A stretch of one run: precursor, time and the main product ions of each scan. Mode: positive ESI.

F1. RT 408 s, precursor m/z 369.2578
165.0558: 20; 195.0637: 22; 209.0910: 24; 241.1742: 6; 247.1585: 8; 255.1151: 89; 275.1400: 6; 277.2729: 8; 299.1342: 100; 309.0115: 7; 323.2357: 9; 327.1530: 14; 351.1888: 51; 352.1644: 12

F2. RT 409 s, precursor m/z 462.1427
347.9367: 4; 367.9927: 7; 369.0740: 4; 386.0534: 3; 402.2360: 5; 418.2131: 4; 419.2700: 3; 420.7917: 13; 427.1309: 20; 432.2491: 5; 444.1450: 55; 445.0920: 100; 453.0505: 10; 453.9380: 5

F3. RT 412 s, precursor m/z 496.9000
383.0132: 9; 436.2741: 3; 437.0947: 4; 453.1822: 5; 455.8325: 100; 460.2693: 5; 461.2874: 10; 467.2727: 5; 473.8569: 15; 478.1645: 26; 479.1881: 59; 479.9315: 31; 487.5617: 7; 488.3709: 13

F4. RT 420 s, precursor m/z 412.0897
227.0898: 15; 298.1082: 16; 323.2307: 26; 330.0673: 12; 337.2552: 12; 366.2595: 11; 370.9487: 10; 376.1805: 11; 377.2956: 10; 393.2221: 22; 394.2267: 94; 395.1645: 100; 402.7832: 16; 403.7363: 10

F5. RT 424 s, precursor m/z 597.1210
483.0929: 57; 484.0381: 9; 503.1759: 16; 553.1994: 9; 561.4092: 16; 562.3984: 9; 567.3506: 9; 578.5553: 16; 579.2798: 78; 580.0428: 100; 581.0042: 8; 586.0027: 12; 587.6916: 16; 588.7642: 23

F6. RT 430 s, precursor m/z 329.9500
215.1220: 7; 252.9653: 7; 254.0858: 12; 269.1948: 6; 270.1070: 6; 283.1313: 7; 284.1583: 9; 288.8929: 31; 294.3498: 6; 311.2144: 76; 312.1357: 100; 313.0843: 96; 320.3592: 6; 321.2654: 10

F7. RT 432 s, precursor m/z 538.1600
281.0279: 7; 281.9606: 3; 283.0013: 8; 477.9852: 6; 496.8560: 10; 497.7735: 5; 503.2047: 3; 505.0660: 31; 519.3245: 6; 520.1671: 34; 521.1035: 100; 521.9825: 7; 522.9333: 4; 529.0629: 4

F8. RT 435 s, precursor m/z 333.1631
196.0803: 17; 213.0497: 33; 239.0519: 4; 254.9012: 3; 263.0887: 3; 273.1016: 4; 287.1145: 11; 289.0629: 6; 291.0567: 3; 292.0865: 4; 297.2035: 5; 305.1776: 6; 315.1108: 55; 316.0885: 100

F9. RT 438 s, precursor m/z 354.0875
103.0571: 33; 175.0590: 34; 265.0973: 14; 279.2199: 8; 294.1891: 8; 307.1384: 9; 308.1876: 19; 310.2056: 21; 312.3171: 9; 313.0787: 10; 326.1909: 14; 335.2893: 17; 336.2008: 97; 337.1624: 100

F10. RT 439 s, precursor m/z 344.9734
273.0968: 3; 289.2170: 3; 299.0986: 5; 301.0871: 4; 303.2308: 3; 309.2212: 7; 310.1459: 3; 313.2858: 4; 315.1143: 4; 317.2587: 4; 326.1740: 27; 327.1193: 100; 328.1286: 24; 328.9270: 12

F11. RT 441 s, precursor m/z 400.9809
195.1572: 13; 227.1521: 10; 281.1364: 38; 287.1566: 11; 313.1029: 9; 329.1846: 13; 355.2034: 15; 365.3097: 16; 371.1829: 28; 382.2493: 14; 383.1848: 100; 384.0817: 20; 385.9157: 24; 392.7968: 9

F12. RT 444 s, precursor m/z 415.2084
119.0256: 100; 127.0208: 8; 133.0891: 8; 227.1683: 6; 277.0855: 8; 295.0913: 27; 326.9651: 8; 369.1799: 6; 387.2699: 8; 397.1340: 80; 398.0274: 23; 399.0308: 6; 406.1153: 9; 406.7429: 6

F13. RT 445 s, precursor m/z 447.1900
119.0268: 34; 120.0146: 20; 174.9385: 7; 297.1612: 6; 343.0981: 6; 401.2573: 7; 403.2914: 7; 411.2540: 7; 417.2673: 12; 429.1929: 80; 430.1331: 28; 431.0780: 100; 438.0720: 6; 438.8482: 14

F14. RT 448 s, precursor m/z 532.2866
411.1782: 12; 418.0526: 13; 445.1970: 22; 488.2514: 14; 491.8115: 13; 497.2242: 30; 502.2789: 38; 504.2457: 17; 514.2314: 100; 515.2748: 72; 516.1771: 12; 521.2695: 13; 523.3746: 64; 524.3647: 12

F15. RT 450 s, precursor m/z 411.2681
185.0568: 13; 261.1430: 10; 265.1133: 20; 297.1066: 10; 351.1790: 9; 365.1716: 42; 367.1804: 12; 370.0302: 10; 375.1983: 10; 381.2076: 10; 383.1311: 12; 393.1858: 100; 394.1543: 25; 402.4954: 10

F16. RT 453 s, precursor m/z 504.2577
132.9810: 5; 282.0185: 8; 411.0205: 5; 427.1190: 15; 444.1800: 7; 445.1548: 100; 460.2463: 8; 462.9779: 9; 469.2006: 10; 474.3846: 6; 486.1779: 55; 487.1876: 51; 495.0315: 14; 495.8374: 15

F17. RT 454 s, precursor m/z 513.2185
399.1115: 15; 443.2546: 14; 445.1432: 27; 453.3127: 18; 467.1581: 11; 469.2623: 11; 471.8381: 70; 478.2398: 8; 483.2437: 39; 489.8800: 14; 495.1508: 100; 496.0975: 70; 503.9913: 17; 504.7038: 15

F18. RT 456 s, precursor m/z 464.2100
350.0109: 3; 404.1488: 6; 408.0993: 11; 415.5088: 4; 418.3783: 5; 420.1851: 3; 422.6919: 7; 423.7083: 2; 428.2073: 3; 429.2111: 13; 446.0960: 59; 447.2465: 100; 454.8652: 9; 455.8439: 12

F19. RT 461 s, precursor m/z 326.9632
133.0064: 5; 233.0850: 6; 251.0001: 50; 253.1550: 4; 256.1614: 5; 267.1396: 4; 269.1520: 8; 271.1299: 7; 281.1257: 18; 283.1783: 4; 291.2377: 4; 308.2534: 8; 309.1242: 100; 310.1451: 6

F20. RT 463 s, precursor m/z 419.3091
133.0765: 9; 265.2079: 8; 275.1327: 17; 285.1086: 16; 305.1393: 8; 324.8813: 27; 363.1181: 43; 373.1813: 8; 377.6842: 11; 389.2860: 12; 401.1579: 100; 402.0844: 73; 403.0285: 10; 410.0066: 11

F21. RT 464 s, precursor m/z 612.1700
355.0553: 69; 356.0487: 37; 357.0482: 100; 498.0757: 13; 568.3199: 15; 576.3388: 11; 577.2916: 27; 579.1106: 13; 593.4390: 12; 594.3913: 94; 595.2663: 81; 596.0357: 14; 600.8417: 17; 603.0321: 23

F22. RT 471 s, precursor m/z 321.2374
209.0579: 2; 221.1567: 4; 251.1510: 100; 275.2103: 5; 277.1376: 3; 279.1517: 9; 291.2511: 9; 293.0987: 4; 303.1489: 28; 304.0809: 11

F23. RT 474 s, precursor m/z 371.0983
147.0018: 3; 233.1202: 4; 241.1087: 4; 257.0222: 4; 259.1472: 15; 301.0827: 4; 325.1493: 6; 327.0930: 3; 335.2152: 4; 343.1619: 4; 352.3080: 3; 353.1423: 39; 354.1447: 11; 355.0176: 100

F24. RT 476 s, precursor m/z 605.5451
265.1955: 26; 469.0944: 16; 473.4789: 13; 490.1015: 13; 491.2328: 17; 507.2435: 21; 559.4088: 12; 569.4342: 14; 570.4216: 15; 578.5686: 12; 587.3482: 100; 588.2883: 75; 589.0696: 22; 596.6526: 43

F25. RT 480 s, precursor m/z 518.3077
377.3217: 19; 384.3278: 11; 431.2245: 28; 442.2900: 52; 445.2466: 11; 455.1828: 15; 472.3470: 18; 474.2791: 15; 477.9612: 18; 483.2044: 30; 488.3262: 14; 500.2279: 83; 501.1786: 100; 507.2509: 14

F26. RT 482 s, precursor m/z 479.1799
118.9957: 58; 251.0744: 32; 279.0669: 29; 342.9999: 10; 345.0652: 5; 361.0658: 36; 365.1945: 6; 397.1411: 34; 449.1948: 10; 461.0662: 100; 462.0617: 43; 462.9462: 7; 469.9784: 6; 470.6778: 6

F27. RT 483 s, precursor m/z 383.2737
165.0252: 28; 209.0556: 25; 247.1151: 9; 269.1321: 100; 269.9321: 2; 291.1546: 2; 313.1309: 49; 337.1656: 5; 365.1347: 5

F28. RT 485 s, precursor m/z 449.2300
279.1469: 5; 315.1031: 12; 393.0531: 100; 403.0391: 6; 405.3168: 6; 413.2430: 6; 414.1776: 7; 417.2620: 4; 419.2794: 6; 430.5032: 7; 431.2447: 57; 432.1763: 86; 433.0528: 12; 440.3668: 16

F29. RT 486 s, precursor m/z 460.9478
340.0597: 6; 347.0365: 5; 378.0923: 5; 379.0408: 8; 401.1870: 16; 415.2547: 6; 418.2633: 7; 419.1390: 6; 429.1353: 5; 431.2920: 9; 442.2960: 17; 443.3125: 96; 444.0805: 100; 451.7108: 7

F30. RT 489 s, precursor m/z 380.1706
103.0657: 8; 107.9659: 12; 171.9672: 8; 180.9788: 32; 198.9591: 9; 198.9895: 18; 210.1840: 9; 242.9540: 19; 246.7225: 7; 265.1748: 26; 287.8117: 8; 299.0148: 100; 309.2006: 24; 317.7448: 7

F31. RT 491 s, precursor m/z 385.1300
165.0870: 100; 166.0800: 8; 166.0913: 43; 181.1178: 5; 202.9606: 9; 209.1129: 14; 210.1169: 9; 220.9709: 20; 247.1641: 5; 248.1682: 9; 263.0432: 7; 269.1700: 25; 270.1732: 36; 338.2349: 5

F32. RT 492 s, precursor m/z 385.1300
165.0627: 3; 210.1344: 3; 220.9203: 12; 269.1386: 6; 270.1408: 11; 303.0113: 100; 313.1196: 2; 314.1619: 6; 367.1847: 6

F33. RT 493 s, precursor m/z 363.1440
99.1257: 7; 247.1055: 24; 293.2318: 10; 307.0588: 39; 317.1858: 16; 319.2330: 6; 321.0320: 6; 327.0050: 30; 328.9812: 7; 331.1468: 5; 335.2919: 6; 345.0715: 100; 346.0390: 19; 354.9302: 9

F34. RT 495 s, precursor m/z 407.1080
243.0594: 5; 309.1743: 6; 325.0145: 100; 337.2526: 5; 351.1476: 5; 361.1686: 6; 371.2329: 8; 377.2776: 4; 379.3935: 6; 388.2685: 6; 389.1564: 70; 390.1138: 15; 398.0911: 10; 398.8180: 8

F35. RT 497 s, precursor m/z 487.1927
119.0325: 100; 251.1811: 4; 303.2326: 4; 367.1742: 6; 371.2495: 3; 381.3201: 4; 415.1732: 3; 441.2843: 6; 443.3737: 4; 457.2951: 6; 469.1911: 48; 470.1219: 13; 478.2144: 6; 478.9250: 9

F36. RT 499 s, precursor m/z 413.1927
119.0195: 29; 128.9976: 19; 132.9646: 43; 135.0552: 10; 223.1776: 22; 239.0581: 47; 251.1080: 43; 267.1978: 20; 279.0617: 51; 383.1870: 20; 395.1697: 100; 396.1587: 17; 404.4993: 16; 413.1872: 42

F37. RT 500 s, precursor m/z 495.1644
119.0235: 20; 265.1098: 21; 271.0364: 77; 377.0681: 36; 415.1870: 100; 439.1342: 6; 451.1896: 5; 453.8473: 16; 465.2404: 12; 476.3653: 5; 477.2584: 37; 478.1115: 18; 486.1694: 13; 487.0131: 7

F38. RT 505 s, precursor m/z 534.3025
474.4490: 8; 488.2119: 8; 489.2781: 10; 490.3164: 7; 498.2254: 7; 499.2047: 17; 504.2213: 7; 506.2039: 8; 515.6300: 10; 516.3399: 69; 517.2131: 100; 525.1402: 41; 525.7689: 14; 526.3912: 22

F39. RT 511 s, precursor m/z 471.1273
119.0059: 10; 244.1485: 13; 371.1862: 19; 401.1985: 25; 411.1380: 9; 425.2051: 8; 427.2481: 10; 435.1272: 12; 441.1850: 49; 443.3290: 8; 453.2058: 85; 454.1573: 27; 462.2368: 11; 471.1317: 100

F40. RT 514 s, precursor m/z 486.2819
293.1755: 11; 386.2102: 8; 399.0530: 30; 413.1654: 8; 426.2011: 10; 440.1887: 14; 442.2376: 13; 450.3180: 9; 451.2820: 14; 459.1004: 8; 468.1866: 100; 469.2029: 94; 476.9465: 21; 477.8118: 20

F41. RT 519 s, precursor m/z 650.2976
385.1701: 15; 439.0179: 60; 441.1580: 16; 457.1823: 35; 469.2850: 15; 541.1810: 20; 569.2898: 32; 587.3089: 30; 606.2932: 30; 615.3345: 100; 632.2968: 93; 633.2912: 66; 641.9586: 20; 650.2894: 65

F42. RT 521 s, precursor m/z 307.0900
107.1155: 10; 121.0008: 10; 207.1447: 8; 213.1172: 8; 233.1730: 7; 237.1590: 14; 247.1991: 6; 251.1432: 38; 261.2548: 21; 263.1750: 25; 265.1240: 22; 271.1410: 6; 279.2069: 18; 289.1054: 100

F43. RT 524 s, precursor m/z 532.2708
277.0817: 2; 397.1852: 2; 413.2047: 4; 441.1611: 9; 453.2592: 12; 459.2594: 6; 471.2698: 5; 497.2502: 71; 504.1804: 3; 513.5754: 3; 514.3800: 14; 515.2323: 100; 523.1669: 2

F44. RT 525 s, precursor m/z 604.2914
467.2519: 3; 469.2437: 8; 485.1966: 6; 487.2188: 6; 493.3362: 2; 497.2480: 3; 513.1960: 10; 525.2842: 12; 531.2110: 3; 543.2750: 15; 568.6216: 3; 569.2636: 100; 586.4734: 8; 587.2619: 60

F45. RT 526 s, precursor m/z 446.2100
119.1039: 2; 279.1771: 3; 280.1345: 3; 295.1828: 2; 335.1121: 3; 400.2950: 4; 402.2354: 2; 411.0863: 21; 427.3598: 3; 428.2065: 30; 429.1413: 100; 430.0701: 30; 437.4489: 6; 446.2114: 5

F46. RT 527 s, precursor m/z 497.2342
195.0815: 4; 273.0472: 28; 285.0682: 3; 295.1122: 5; 349.2199: 3; 395.1531: 16; 397.2127: 100; 413.1494: 3; 441.1643: 56; 461.1377: 4; 469.1489: 5; 479.1813: 25; 480.0857: 10; 488.5858: 4

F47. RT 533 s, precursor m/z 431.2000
119.0384: 81; 135.0370: 14; 223.1052: 16; 251.1204: 23; 267.1092: 14; 279.0814: 13; 280.0821: 9; 281.1131: 12; 293.0669: 7; 311.1214: 16; 319.0153: 12; 320.1025: 13; 320.8947: 13; 413.1868: 100

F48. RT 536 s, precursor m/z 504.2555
173.0576: 35; 337.2325: 13; 410.1365: 3; 428.1664: 3; 443.4422: 3; 444.2090: 3; 451.1705: 27; 460.3480: 5; 469.2145: 49; 486.1838: 47; 487.2051: 100; 487.9773: 3; 495.0348: 14; 495.9444: 12

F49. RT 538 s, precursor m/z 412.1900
133.0637: 11; 134.0669: 4; 135.0793: 10; 209.1154: 28; 227.0814: 100; 245.1489: 3

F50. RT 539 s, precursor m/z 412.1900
209.0599: 19; 227.0117: 74; 394.3575: 7; 395.1306: 100

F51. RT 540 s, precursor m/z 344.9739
241.0681: 6; 271.0847: 30; 272.0713: 38; 273.1115: 5; 285.1785: 10; 289.1594: 9; 299.1462: 14; 309.2308: 13; 313.2191: 5; 317.2372: 5; 326.1958: 16; 327.1635: 100; 328.1470: 18; 328.9570: 14

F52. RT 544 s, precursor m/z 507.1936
293.1712: 2; 427.1722: 52; 447.0663: 3; 451.1348: 4; 461.1887: 3; 463.2756: 3; 471.2552: 4; 472.1712: 12; 477.3118: 3; 488.3498: 5; 489.2928: 27; 490.1867: 100; 498.0610: 4; 498.9102: 2

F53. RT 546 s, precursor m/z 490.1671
119.0356: 38; 132.9937: 14; 279.0657: 13; 340.1378: 17; 396.0776: 18; 413.1888: 12; 414.1380: 9; 427.1420: 24; 431.1733: 12; 444.1370: 42; 455.2874: 17; 472.1791: 100; 473.1880: 48; 481.0786: 15

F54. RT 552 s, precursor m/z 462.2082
253.1753: 2; 311.1422: 4; 416.2747: 3; 418.2087: 4; 426.2575: 3; 427.1571: 8; 431.3025: 4; 434.3518: 2; 444.1623: 34; 445.1533: 100

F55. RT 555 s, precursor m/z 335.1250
213.0624: 4; 233.0307: 2; 241.0554: 100; 242.0346: 2; 265.1585: 11; 271.1889: 4; 289.1820: 6; 299.1387: 3; 307.1371: 2; 317.1584: 25; 318.1445: 2

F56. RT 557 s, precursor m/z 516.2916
183.0001: 8; 375.1953: 9; 423.1647: 7; 429.1779: 8; 460.2513: 8; 470.2050: 26; 472.2460: 8; 480.2091: 15; 481.1284: 29; 486.3051: 9; 498.2141: 100; 499.1776: 89; 507.4711: 32; 508.3342: 10

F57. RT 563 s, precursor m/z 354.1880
103.0452: 6; 149.1234: 7; 175.0274: 5; 191.0716: 93; 265.1530: 38; 280.1522: 5; 281.0522: 5; 293.2301: 4; 301.2282: 5; 308.1997: 8; 318.2161: 21; 319.1967: 21; 336.1727: 100; 337.1475: 45

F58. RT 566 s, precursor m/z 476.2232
119.0363: 21; 135.0007: 10; 237.9935: 6; 265.0600: 8; 267.1428: 9; 324.1478: 5; 339.0373: 6; 382.1457: 24; 399.2287: 7; 420.2263: 7; 430.2575: 6; 441.2012: 9; 458.2639: 18; 459.1747: 100

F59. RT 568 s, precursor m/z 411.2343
111.0069: 10; 133.0151: 100; 210.1289: 8; 237.0630: 10; 243.0640: 75; 261.0518: 22; 265.0704: 12; 277.1428: 7; 293.1177: 14; 305.0550: 5; 317.0770: 17; 355.1496: 16; 393.1851: 31; 394.2029: 9

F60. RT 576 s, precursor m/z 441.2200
196.1279: 14; 197.1154: 14; 210.1444: 12; 211.1406: 15; 213.1656: 13; 214.1587: 12; 227.1342: 16; 335.1067: 13; 347.1111: 16; 406.1577: 12; 422.3368: 100; 423.2689: 95; 424.3249: 17; 441.2173: 51

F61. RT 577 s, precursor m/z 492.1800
279.1181: 6; 297.0798: 9; 298.1913: 19; 358.1116: 11; 415.2741: 12; 429.2398: 15; 432.1873: 7; 446.2076: 22; 457.3092: 32; 473.3856: 6; 474.2506: 88; 475.2522: 100; 476.1131: 10; 483.4079: 94

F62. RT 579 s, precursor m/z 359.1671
191.0612: 27; 192.0477: 32; 256.1723: 50; 257.1357: 9; 277.0171: 5; 285.0635: 27; 296.0742: 10; 297.1398: 73; 313.1014: 24; 315.1341: 45; 323.1083: 8; 331.1083: 5; 341.1126: 100; 342.2142: 8

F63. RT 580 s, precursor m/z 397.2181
132.9858: 15; 173.0013: 12; 185.0366: 22; 195.0398: 11; 265.0801: 20; 279.0853: 8; 327.0710: 32; 341.0891: 9; 351.1021: 9; 355.1413: 22; 361.2618: 11; 369.2408: 11; 379.1754: 100; 380.1937: 18

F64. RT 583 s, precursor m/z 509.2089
300.1520: 6; 381.1219: 40; 424.1576: 15; 453.1470: 26; 463.2212: 10; 465.1661: 8; 473.2369: 6; 474.1639: 16; 481.2495: 15; 490.4911: 10; 491.2368: 65; 492.1522: 100; 500.5202: 10; 509.2123: 22

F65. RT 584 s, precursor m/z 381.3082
210.2393: 2; 245.1294: 3; 293.2351: 4; 311.1866: 9; 325.1160: 3; 328.2738: 18; 329.2373: 9; 335.1979: 7; 345.2173: 5; 346.2762: 73; 347.2667: 12; 353.1783: 3; 363.2704: 94; 364.2868: 100

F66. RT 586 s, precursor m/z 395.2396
201.0549: 9; 221.0704: 62; 245.1285: 11; 277.1292: 23; 281.2137: 9; 289.1586: 9; 295.2087: 7; 321.1471: 14; 339.1608: 29; 347.2346: 8; 349.2167: 16; 359.2527: 9; 377.2027: 100; 378.1758: 17

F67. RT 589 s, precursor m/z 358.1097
149.0149: 9; 167.0347: 3; 191.0434: 100; 191.8035: 3; 269.1015: 5; 277.0938: 4; 282.0912: 3; 294.0653: 5; 295.0943: 14; 312.0789: 27; 323.1174: 7; 339.1938: 3; 340.0992: 44; 341.1145: 14

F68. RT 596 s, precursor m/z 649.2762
420.2401: 10; 512.1541: 41; 514.2131: 27; 530.1552: 59; 532.2493: 22; 558.1619: 100; 576.1253: 91; 588.2952: 20; 613.4725: 12; 614.3340: 60; 619.5525: 15; 630.6218: 10; 631.3521: 59; 632.2755: 62

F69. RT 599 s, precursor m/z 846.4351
415.2524: 100; 432.2413: 46; 507.1715: 11; 586.7061: 9; 661.5034: 37; 717.3973: 7; 749.3284: 7; 761.7057: 7; 791.6109: 8; 793.5305: 7; 801.4862: 9; 811.3488: 8; 828.7971: 35; 830.5975: 10

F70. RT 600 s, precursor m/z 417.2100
91.0589: 4; 119.0319: 100; 120.0380: 70; 121.0292: 20; 126.9825: 7; 127.9736: 4; 132.9815: 5; 278.0726: 6; 279.0689: 8; 281.1607: 3; 295.0811: 6; 296.0792: 19; 297.0841: 28; 399.1527: 5

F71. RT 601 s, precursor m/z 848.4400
415.1742: 39; 416.3566: 35; 417.2145: 28; 433.2460: 33; 649.5610: 61; 663.6973: 78; 747.4191: 30; 757.4192: 22; 785.3261: 51; 789.5647: 26; 813.1982: 85; 829.8605: 61; 830.7056: 89; 831.4924: 100

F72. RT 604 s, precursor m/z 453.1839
208.1342: 3; 209.1449: 3; 210.1339: 55; 210.8593: 4; 226.1577: 21; 227.1621: 31; 244.1599: 28; 417.3492: 9; 418.3148: 4; 435.3663: 100; 436.3498: 24

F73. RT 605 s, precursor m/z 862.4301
448.4012: 14; 602.7104: 18; 651.5636: 21; 677.5560: 49; 695.4478: 13; 705.5640: 14; 802.5435: 17; 809.4502: 17; 817.5677: 18; 818.5375: 21; 827.4818: 87; 832.4285: 14; 844.3623: 77; 845.4089: 100

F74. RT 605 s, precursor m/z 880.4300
450.2341: 29; 537.3298: 5; 545.3937: 7; 665.3961: 100; 666.2945: 7; 711.4076: 7; 786.4642: 6; 813.3182: 11; 827.4831: 10; 834.2761: 9; 844.4330: 10; 845.5733: 63; 862.4670: 35; 863.4593: 21

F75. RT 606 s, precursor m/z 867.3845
437.1701: 100; 453.2628: 33; 585.6358: 5; 607.5823: 5; 627.5287: 3; 682.6383: 7; 795.4299: 3; 807.5349: 4; 823.3120: 3; 831.3080: 6; 832.5862: 4; 837.3109: 4; 849.3730: 25; 850.3904: 15

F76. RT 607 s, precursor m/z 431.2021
119.0613: 29; 133.0256: 2; 135.0129: 100; 279.1103: 11; 280.1477: 3; 281.0965: 4; 297.0996: 53; 413.1544: 21; 414.1784: 3

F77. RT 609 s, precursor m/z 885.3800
283.0013: 14; 453.1614: 69; 454.1540: 100; 455.1796: 72; 603.5912: 6; 625.5209: 29; 749.4899: 10; 841.5518: 2; 850.4841: 5; 867.3181: 12; 868.3867: 7

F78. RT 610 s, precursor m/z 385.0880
193.0351: 3; 303.0404: 4; 304.2787: 4; 329.2153: 4; 337.2018: 9; 338.2095: 15; 339.2026: 7; 340.2007: 35; 341.0927: 100; 348.2904: 6; 349.3141: 9; 366.2812: 42; 367.2504: 46; 368.1922: 5

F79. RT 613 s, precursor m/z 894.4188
448.3156: 23; 464.1400: 21; 611.4770: 20; 612.6503: 23; 743.5339: 14; 761.3107: 13; 824.6371: 17; 833.4435: 14; 838.2929: 14; 841.5255: 16; 848.4301: 14; 859.3582: 55; 876.5231: 70; 877.5490: 100

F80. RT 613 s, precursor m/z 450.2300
298.1881: 2; 299.0979: 4; 316.2758: 2; 383.2455: 16; 394.1084: 6; 404.2666: 2; 415.2009: 8; 431.2984: 3; 432.3399: 23; 433.1921: 100

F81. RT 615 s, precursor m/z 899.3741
453.2485: 69; 469.1018: 55; 585.4016: 25; 601.2937: 44; 619.1749: 26; 639.5233: 68; 813.4196: 33; 834.6001: 28; 853.4330: 28; 855.3545: 20; 856.4163: 20; 863.3120: 27; 881.3749: 100; 882.4623: 80

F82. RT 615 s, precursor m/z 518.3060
184.0757: 4; 297.1016: 7; 424.2051: 3; 431.2212: 6; 442.2838: 8; 465.3172: 7; 472.2680: 8; 474.4294: 5; 482.2930: 4; 483.3283: 64; 488.3579: 4; 500.4393: 54; 501.2419: 100; 509.6694: 8

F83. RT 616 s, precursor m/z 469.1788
133.0114: 2; 319.0940: 100; 321.1159: 8; 439.1543: 2; 441.1880: 2; 451.2262: 13; 452.2928: 3; 460.7398: 5

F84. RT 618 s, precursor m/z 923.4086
627.0961: 22; 649.6143: 32; 663.5864: 38; 739.6096: 19; 773.3120: 56; 775.3992: 23; 794.4159: 21; 809.2901: 16; 877.5338: 29; 879.3469: 19; 888.6510: 17; 905.2690: 92; 906.3405: 100; 915.5300: 18

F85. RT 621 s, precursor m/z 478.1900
119.0118: 79; 120.0190: 43; 251.0588: 18; 252.1036: 15; 253.0642: 20; 279.0527: 12; 281.0807: 12; 357.0246: 12; 358.0665: 22; 415.1667: 31; 432.1689: 100; 460.1134: 69; 461.1991: 63; 469.9030: 12

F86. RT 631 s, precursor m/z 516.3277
138.0382: 11; 293.2189: 4; 375.2153: 11; 382.2697: 5; 415.2290: 14; 460.1771: 10; 470.1898: 10; 472.1613: 3; 480.3649: 3; 481.2365: 24; 486.2041: 8; 498.2623: 42; 499.2453: 100; 507.5057: 4

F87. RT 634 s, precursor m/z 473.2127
119.0135: 40; 385.1100: 9; 386.1711: 12; 387.0592: 40; 399.1828: 11; 416.2019: 14; 417.2092: 9; 427.1614: 39; 437.2899: 8; 443.2264: 7; 453.1192: 11; 455.1808: 100; 456.2514: 45; 473.2095: 40

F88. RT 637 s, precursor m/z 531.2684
119.0448: 33; 133.0361: 30; 199.0872: 6; 217.0603: 6; 235.1324: 70; 237.1127: 9; 243.0579: 33; 247.0926: 7; 261.0819: 11; 279.0831: 15; 295.0677: 5; 307.1101: 72; 397.1834: 53; 411.1703: 100

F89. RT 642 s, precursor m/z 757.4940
343.1537: 53; 437.1509: 100; 438.2104: 7; 503.1476: 6; 541.0899: 9; 578.7443: 7; 603.7623: 6; 652.2878: 7; 721.7147: 9; 722.4387: 17; 727.7175: 6; 737.9638: 11; 739.4127: 53; 740.3221: 22

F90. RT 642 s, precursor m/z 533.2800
119.0846: 100; 120.0879: 53; 121.0914: 7; 133.0637: 11; 134.0670: 5; 419.2234: 2

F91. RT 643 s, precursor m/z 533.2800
119.0116: 23; 132.9975: 19; 235.0898: 24; 236.0889: 34; 237.0967: 14; 307.0647: 22; 308.0535: 29; 309.0616: 17; 398.1663: 27; 399.1590: 19; 412.1738: 43; 413.1784: 38; 515.2574: 100; 516.2883: 59

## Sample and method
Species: Homo sapiens
Acquired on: LTQ Orbitrap Velos
Preparation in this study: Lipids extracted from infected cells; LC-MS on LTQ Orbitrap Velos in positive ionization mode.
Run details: treatment: mock infection; material: cells; method: lipidomics, positive ionization, LTQ Orbitrap Velos; strain: 2B4; dose: MOI 5; time: 72 h post-infection
Study: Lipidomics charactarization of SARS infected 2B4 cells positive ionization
